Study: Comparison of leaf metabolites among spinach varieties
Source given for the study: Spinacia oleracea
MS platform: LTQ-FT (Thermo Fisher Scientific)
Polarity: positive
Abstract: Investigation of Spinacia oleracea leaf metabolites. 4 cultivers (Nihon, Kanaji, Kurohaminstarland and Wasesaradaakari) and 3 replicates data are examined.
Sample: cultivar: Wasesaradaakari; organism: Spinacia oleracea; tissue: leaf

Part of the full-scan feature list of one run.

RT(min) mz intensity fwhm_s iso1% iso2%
34.12 741.525 9.9e3 32 - -
34.12 1103.697 7.3e3 22 - -
34.12 189.017 5.5e3 31 - -
34.12 377.032 3.9e3 33 - -
34.16 359.076 6.3e3 41 - -
34.23 377.041 4.0e4 44 - -
34.23 810.378 1.8e4 780 - -
34.23 803.659 1.3e4 15 - -
34.23 394.319 6.7e3 18 - -
34.27 1004.322 4.0e4 60 66 -
34.27 236.184 3.4e4 15 - -
34.27 266.232 3.4e4 37 - -
34.27 376.029 1.9e4 274 - -
34.27 381.035 1.5e4 26 - -
34.27 224.185 1.1e4 20 - -
34.27 188.019 9.6e3 33 - -
34.27 347.075 6.1e3 18 - -
34.30 835.543 9.0e3 48 - -
34.30 391.284 7.6e3 33 - -
34.30 521.092 6.5e3 15 - -
34.38 236.184 3.2e4 20 - -
34.38 142.097 2.1e4 22 - -
34.38 711.154 1.7e4 9 - -
34.38 304.637 6.3e3 26 - -
34.42 377.041 4.1e4 36 - -
34.42 379.038 3.0e4 37 - -
34.42 609.263 1.6e4 76 - -
34.42 249.206 1.1e4 33 - -
34.45 1004.573 4.2e4 54 - -
34.45 469.353 3.8e4 32 - -
34.45 1003.821 1.8e4 37 - -
34.45 1124.680 1.5e4 22 - -
34.45 1120.727 1.2e4 53 - -
34.45 1103.702 7.6e3 19 - -
34.49 235.165 8.3e3 20 - -
34.49 609.299 7.5e3 103 - -
34.49 740.492 3.9e3 20 - -
34.52 224.185 1.0e4 42 - -
34.52 1133.740 5.9e3 24 - -
34.59 142.097 1.8e4 11 - -
34.59 376.042 1.6e4 17 - -
34.59 540.599 5.8e3 91 - -
34.63 266.232 3.3e4 26 - -
34.67 681.144 4.4e4 11 - -
34.67 1276.918 2.7e4 17 80 -
34.67 810.398 2.1e4 68 - -
34.67 609.263 1.4e4 31 - -
34.67 818.412 6.5e3 15 - -
34.67 811.441 4.3e3 13 - -
34.70 1276.667 1.9e4 15 132 -
34.70 810.879 1.6e4 642 - -
34.74 142.097 2.4e4 23 - -
34.74 235.165 7.8e3 9 - -
34.74 540.620 5.5e3 17 - -
34.81 188.019 8.4e3 87 - -
34.84 843.453 1.4e4 15 - -
34.84 378.043 4.8e3 32 - -
34.88 610.210 1.3e4 29 - -
34.88 223.480 6.3e3 31 - -
34.91 835.542 9.4e3 24 - -
34.95 1238.352 1.5e4 12 - -
34.95 1238.686 1.1e4 14 - -
34.95 143.118 7.1e3 29 - -
34.95 783.572 5.0e3 10 - -
34.98 304.641 8.5e3 46 - -
34.98 188.019 6.9e3 12 - -
34.98 304.644 4.8e3 14 - -
35.01 249.206 1.2e4 31 - -
35.01 811.402 1.0e4 23 - -
35.01 553.595 7.4e3 18 - -
35.01 715.553 7.0e3 20 - -
35.01 304.636 6.7e3 48 - -
35.01 540.934 5.5e3 18 - -
35.05 236.184 3.4e4 26 - -
35.05 784.602 9.5e3 57 - -
35.05 391.284 7.6e3 82 - -
35.05 198.185 6.3e3 18 - -
35.08 376.042 1.8e4 10 - -
35.11 1103.701 7.1e3 60 - -
35.11 380.023 5.4e3 26 - -
35.11 810.448 3.7e3 20 - -
35.15 266.233 2.7e4 8 - -
35.15 1139.650 1.4e4 32 - -
35.15 609.263 1.4e4 28 - -
35.15 1003.821 8.1e3 14 - -
35.15 394.321 7.8e3 36 - -
35.22 758.572 5.2e3 14 - -
35.25 617.419 3.3e4 14 36 -
35.25 143.118 7.3e3 38 - -
35.25 359.076 6.0e3 16 - -
35.28 540.620 5.7e3 12 - -
35.32 1123.676 2.2e4 84 - -
35.32 142.097 2.0e4 34 - -
35.32 249.206 1.3e4 28 - -
35.32 810.432 9.7e3 12 - -
35.32 280.248 8.7e3 63 - -
35.32 843.453 8.6e3 28 - -
35.45 612.289 5.7e3 22 - -
35.45 540.955 5.2e3 18 - -
35.48 914.510 2.1e4 10 - -
35.55 609.264 1.5e4 28 36 -
35.55 551.851 8.7e3 6 - -
35.55 189.018 5.1e3 12 - -
35.58 551.350 7.0e3 20 - -
35.58 570.325 6.9e3 18 - -
35.58 347.076 6.3e3 30 - -
35.58 405.209 3.8e3 24 - -
35.62 377.041 3.9e4 54 - -
35.62 823.336 9.6e3 24 - -
35.62 1004.572 9.5e3 18 - -
35.62 839.497 8.6e3 32 - -
35.62 198.185 6.7e3 46 - -
35.65 142.097 2.0e4 34 - -
35.65 826.382 9.3e3 12 - -
35.65 840.362 6.7e3 12 - -
35.65 361.091 6.4e3 20 - -
35.68 840.401 4.2e4 20 42 -
35.68 809.359 1.1e4 22 - -
35.72 378.042 6.6e3 56 - -
35.75 266.232 3.3e4 14 - -
35.75 553.261 7.2e3 46 - -
35.78 823.357 1.0e4 16 - -
35.82 1133.739 6.9e3 24 - -
35.85 811.381 8.6e3 102 - -
35.88 377.041 3.8e4 10 - -
35.88 1495.694 1.1e4 18 - -
35.88 415.448 8.3e3 16 - -
35.92 235.165 9.7e3 60 - -
35.95 617.419 4.1e4 14 30 -
35.95 380.023 5.2e3 26 - -
35.98 659.363 4.2e4 10 - -
35.98 1091.815 3.6e4 16 - -
35.98 497.310 1.9e4 10 - -
35.98 358.164 1.9e4 8 - -
35.98 839.497 8.7e3 34 - -
35.98 1092.252 8.4e3 16 - -
35.98 540.601 5.0e3 8 - -
36.02 1455.750 2.5e4 16 152 -
36.02 1101.552 2.2e4 14 77 -
36.02 1101.803 1.9e4 18 76 -
36.02 515.321 1.9e4 8 - -
36.02 843.455 1.2e4 16 - -
36.05 609.264 1.3e4 24 - -
36.05 780.553 1.3e4 16 - -
36.05 143.118 9.4e3 24 - -
36.08 142.097 1.8e4 14 - -
36.08 810.433 1.1e4 47 - -
36.08 726.359 1.1e4 30 - -
36.12 361.091 4.6e3 8 - -
36.15 509.287 1.4e4 25 - -
36.15 1132.736 1.2e4 27 - -
36.19 834.540 1.9e4 28 - -
36.19 782.569 1.3e4 104 - -
36.19 224.185 1.1e4 52 - -
36.22 404.205 2.4e4 7 - -
36.22 609.264 1.5e4 15 - -
36.25 418.222 2.9e4 7 - -
36.25 756.522 1.8e4 44 - -
36.25 1140.653 1.2e4 26 - -
36.25 1103.700 7.6e3 11 - -
36.25 249.202 5.1e3 13 - -
36.28 280.248 2.7e4 20 - -
36.28 294.264 1.2e4 11 - -
36.28 784.615 8.1e3 9 - -
36.31 790.379 3.2e4 7 54 -
36.31 621.353 2.6e4 9 - -
36.31 995.453 2.3e4 11 70 -
36.31 432.238 1.5e4 9 - -
36.31 766.205 1.5e4 7 - -
36.31 609.299 9.7e3 46 - -
36.34 379.039 2.2e4 9 - -
36.37 142.097 2.3e4 16 - -
36.40 818.516 1.1e4 28 - -
36.43 609.265 1.4e4 10 - -
36.43 1124.681 1.2e4 36 - -
36.43 835.543 1.0e4 11 - -
36.54 1232.352 3.5e4 15 217 -
36.54 505.176 1.6e4 10 - -
36.57 487.289 3.9e4 8 - -
36.60 504.316 4.5e4 10 - -
36.60 1123.676 3.3e4 23 - -
36.60 1495.707 3.2e4 16 - -
36.60 394.328 2.8e4 12 - -
36.60 294.112 2.6e4 13 - -
36.62 126.544 4.6e4 11 - -
36.62 126.544 3.4e4 10 - -
36.62 611.287 2.5e4 154 - -
36.62 188.019 9.0e3 26 - -
36.65 861.358 3.3e4 13 - -
36.65 394.316 1.4e4 16 - -
36.70 1124.679 2.0e4 26 - -
36.73 379.038 3.0e4 40 - -
36.73 810.433 1.3e4 8 - -
36.81 280.248 1.1e4 52 - -
36.84 476.277 3.8e4 8 - -
36.84 757.573 6.2e3 12 - -
36.87 377.041 4.3e4 42 - -
36.87 1103.700 7.2e3 30 - -
36.89 266.233 4.1e4 13 - -
36.89 835.543 1.4e4 123 - -
36.92 811.381 9.3e3 23 - -
36.92 394.321 8.8e3 17 - -
36.98 142.097 2.1e4 36 - -
36.98 609.264 1.7e4 49 - -
36.98 267.236 9.2e3 29 - -
37.01 359.076 8.6e3 17 - -
37.01 377.033 3.7e3 14 - -
37.04 378.042 6.6e3 20 - -
37.04 397.754 6.5e3 18 - -
37.07 785.605 7.6e3 23 - -
37.12 807.379 1.6e4 18 43 -
37.15 504.316 1.3e4 10 - -
37.15 1133.740 8.0e3 33 - -
37.15 540.600 6.0e3 23 - -
37.17 609.299 8.5e3 125 - -
37.20 380.043 5.1e3 19 - -
37.20 810.448 4.5e3 16 - -
37.23 810.398 1.8e4 11 - -
37.23 824.407 1.3e4 19 - -
37.25 612.208 1.7e4 54 - -
37.28 236.184 3.4e4 28 - -
37.28 759.562 6.7e3 24 - -
37.31 754.536 7.1e3 8 - -
37.33 266.232 4.2e4 28 - -
37.33 610.211 8.5e3 202 - -
37.36 376.033 3.2e4 13 - -
37.36 758.572 9.3e3 11 - -
37.36 254.089 8.9e3 24 - -
37.36 553.595 6.3e3 16 - -
37.39 304.637 3.9e3 16 - -
37.39 1119.667 3.7e3 15 - -
37.42 236.184 3.4e4 36 - -
37.42 933.634 1.4e4 11 - -
37.42 818.413 6.8e3 23 - -
37.42 347.076 6.3e3 26 - -
37.47 377.041 4.3e4 29 - -
37.47 540.620 3.7e3 13 - -
37.50 142.097 1.8e4 8 - -
37.50 394.324 9.1e3 23 - -
37.52 785.621 4.5e3 23 - -
37.55 249.206 1.9e4 52 - -
37.55 376.042 1.9e4 39 - -
37.55 553.260 7.5e3 33 - -
37.55 198.185 5.8e3 11 - -
37.55 811.438 5.6e3 8 - -
37.58 1103.702 8.9e3 36 - -
37.58 787.594 7.1e3 44 - -
37.58 235.165 5.7e3 47 - -
37.58 712.500 3.7e3 10 - -
37.61 378.030 1.7e4 47 - -
37.61 756.537 7.9e3 24 - -
37.61 810.448 5.5e3 21 - -
37.63 810.399 1.6e4 20 - -
37.66 609.263 1.6e4 11 - -
37.66 843.454 1.3e4 76 - -
37.66 361.091 6.1e3 29 - -
37.68 377.041 3.8e4 17 - -
37.68 740.522 2.7e4 311 - -
37.68 380.023 6.9e3 24 - -
37.68 740.540 5.9e3 10 - -
37.71 142.097 2.0e4 7 - -
37.71 280.248 8.9e3 55 - -
37.74 1230.544 9.3e3 8 - -
37.74 540.600 8.1e3 44 96 -
37.74 391.284 6.4e3 49 - -
37.74 736.466 5.4e3 40 - -
37.77 783.573 8.2e3 18 - -
37.77 188.019 8.1e3 23 - -
37.77 621.258 7.4e3 11 - -
37.85 142.097 1.9e4 8 - -
37.85 758.572 1.1e4 20 - -
37.85 1495.689 1.0e4 67 - -
37.85 304.641 7.8e3 79 - -
37.85 728.523 6.5e3 12 - -
37.88 469.353 4.0e4 10 - -
37.88 810.399 1.8e4 8 - -
37.91 737.494 3.4e4 173 - -
37.91 249.206 1.6e4 32 - -
37.96 142.097 2.0e4 12 - -
37.96 188.019 7.1e3 19 - -
37.96 1119.656 5.5e3 10 - -
37.96 377.047 4.8e3 10 - -
37.99 810.934 9.1e3 29 - -
37.99 736.506 5.6e3 20 - -
37.99 469.340 3.9e3 7 - -
38.02 541.281 2.0e4 81 - -
38.02 741.525 1.4e4 150 - -
38.02 757.586 5.4e3 13 - -
38.02 736.457 5.2e3 14 - -
38.02 189.018 4.7e3 20 - -
38.05 783.573 6.7e3 12 - -
38.08 738.497 9.7e3 34 - -
38.08 1230.542 7.5e3 20 - -
38.11 253.086 4.4e4 12 - -
38.11 377.041 3.6e4 14 - -
38.11 376.034 3.3e4 32 - -
38.13 235.179 3.2e4 83 - -
38.13 679.389 2.8e4 7 - -
38.13 740.540 8.7e3 15 - -
38.16 236.184 3.6e4 7 - -
38.16 696.416 1.8e4 8 - -
38.16 1243.538 1.1e4 22 - -
38.16 397.754 8.8e3 35 - -
38.16 758.573 8.7e3 14 - -
38.16 837.551 6.9e3 10 - -
38.16 785.620 5.9e3 19 - -
38.16 188.017 4.6e3 46 - -
38.19 469.353 3.9e4 19 - -
38.25 142.097 2.0e4 10 - -
38.25 609.264 1.8e4 47 - -
38.25 382.029 1.0e4 26 - -
38.25 198.185 7.5e3 24 - -
38.27 599.409 2.4e4 20 52 -
38.30 1229.542 1.0e4 47 - -
38.33 518.331 1.1e4 13 - -
38.36 843.454 1.1e4 17 - -
38.36 783.572 7.8e3 33 - -
38.38 266.232 3.5e4 21 13 -
38.38 236.184 3.5e4 36 - -
38.38 623.277 1.4e4 13 - -
38.38 500.298 1.3e4 17 - -
38.41 469.353 3.7e4 22 - -
38.41 1241.533 2.1e4 86 - -
38.41 483.272 1.8e4 24 - -
38.41 553.595 7.8e3 17 - -
38.41 757.586 5.1e3 17 - -
38.41 392.298 4.0e3 17 - -
38.44 253.086 3.5e4 32 - -
38.47 394.320 8.5e3 16 - -
38.47 188.019 8.5e3 54 - -
38.47 759.575 7.3e3 60 - -
38.47 1141.656 6.4e3 26 - -
38.47 377.034 4.7e3 17 - -
38.47 392.284 4.5e3 28 - -
38.50 361.091 5.6e3 12 - -
38.56 916.606 6.8e3 21 - -
38.59 142.097 2.3e4 17 - -
38.59 786.557 6.5e3 39 - -
38.59 411.769 6.4e3 29 - -
38.62 615.404 1.4e4 24 - -
38.64 377.041 4.0e4 45 - -
38.64 758.528 5.2e3 36 - -
38.64 786.607 4.9e3 16 - -
38.67 723.516 7.5e3 10 - -
38.67 621.292 5.8e3 19 - -
38.67 757.586 4.2e3 9 - -
38.70 1242.536 1.9e4 104 - -
38.70 1495.692 1.1e4 83 - -
38.70 280.248 6.9e3 19 - -
38.73 469.353 4.3e4 71 - -
38.73 235.182 1.5e4 7 - -
38.73 785.620 5.1e3 10 - -
38.73 392.301 4.6e3 9 - -
38.76 621.252 8.3e3 56 - -
38.79 249.206 1.4e4 35 - -
38.79 540.598 6.9e3 36 - -
38.79 380.023 4.1e3 14 - -
38.82 142.097 2.1e4 12 - -
38.85 447.250 1.4e4 31 - -
38.85 786.553 5.0e3 22 - -
38.85 188.019 4.6e3 9 - -
38.85 380.037 4.1e3 14 - -
38.87 397.753 9.6e3 14 - -
38.90 236.186 3.6e3 17 - -
38.93 377.041 3.9e4 10 - -
38.93 810.399 1.7e4 33 - -
38.93 304.641 8.2e3 119 - -
38.96 253.086 2.7e4 10 - -
38.96 621.254 9.1e3 31 52 -
38.96 394.320 7.0e3 47 - -
38.96 235.165 6.4e3 22 - -
38.99 266.232 3.1e4 31 20 -
38.99 726.359 1.2e4 37 - -
38.99 1133.739 1.0e4 20 - -
38.99 391.284 8.0e3 9 - -
39.02 834.540 3.0e4 210 - -
39.02 249.206 1.1e4 9 - -
39.02 224.185 9.5e3 39 - -
39.02 378.042 8.0e3 48 - -
39.02 1230.546 7.5e3 22 - -
39.02 198.185 6.7e3 15 - -
39.05 752.520 5.3e3 7 - -
39.08 361.092 6.7e3 15 - -
39.10 236.184 3.3e4 27 - -
39.10 253.086 2.4e4 35 - -
39.10 142.097 1.3e4 8 - -
39.10 754.556 4.8e3 17 - -
39.10 736.466 4.7e3 15 - -
39.10 757.587 4.2e3 20 - -
39.13 784.601 2.4e4 19 - -
39.13 609.264 1.7e4 55 - -
39.13 359.076 8.2e3 45 - -
39.13 712.499 7.8e3 31 - -
39.16 382.029 1.3e4 57 - -
39.19 338.342 2.3e4 29 - -
39.19 1229.543 1.1e4 66 - -
39.21 411.770 6.5e3 12 - -
39.24 379.038 3.2e4 40 - -
39.24 392.284 6.0e3 15 - -
39.27 758.531 6.8e3 19 - -
